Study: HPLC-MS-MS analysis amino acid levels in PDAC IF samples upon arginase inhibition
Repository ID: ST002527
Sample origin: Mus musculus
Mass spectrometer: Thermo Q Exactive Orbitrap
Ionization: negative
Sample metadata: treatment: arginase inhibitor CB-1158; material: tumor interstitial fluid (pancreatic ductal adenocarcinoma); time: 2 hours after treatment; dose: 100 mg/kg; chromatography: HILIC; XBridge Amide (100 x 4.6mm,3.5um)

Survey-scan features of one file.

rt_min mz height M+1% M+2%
11.98 130.0928 2.3e4 - -
11.98 120.0351 2.0e4 - -
12.01 140.0976 2.9e5 - -
12.01 138.0372 1.2e5 - -
12.01 397.1538 3.6e4 - -
12.01 314.0554 2.1e4 - -
12.03 312.0588 2.2e5 - -
12.03 138.1503 1.3e5 - -
12.03 132.0305 7.8e4 - -
12.03 209.0303 5.7e4 - -
12.03 133.0872 2.8e4 - -
12.03 257.1143 1.8e4 - -
12.05 103.0400 8.5e5 - -
12.05 74.0249 5.5e5 - -
12.05 189.1246 1.2e5 - -
12.05 165.0406 7.1e4 - -
12.05 137.3412 5.6e4 - -
12.05 132.0797 3.7e4 - -
12.05 155.0464 2.8e4 - -
12.05 131.0463 2.6e4 - -
12.05 344.1957 2.5e4 - -
12.05 336.0950 2.1e4 - -
12.05 212.9275 1.9e4 - -
12.08 138.1521 1.5e5 - -
12.08 138.4313 4.9e4 - -
12.08 125.9002 4.1e4 - -
12.08 137.9249 3.4e4 - -
12.08 138.2090 3.0e4 - -
12.08 133.0186 2.1e4 - -
12.10 138.0501 1.6e5 - -
12.10 114.9364 6.4e4 - -
12.10 138.8543 4.2e4 - -
12.10 165.0670 2.1e4 - -
12.10 157.9973 2.0e4 - -
12.13 89.0020 6.3e4 - -
12.13 89.0147 4.6e4 - -
12.13 182.1155 4.3e4 - -
12.13 138.0644 2.2e4 - -
12.15 101.0244 6.3e5 - -
12.15 88.9945 5.3e4 - -
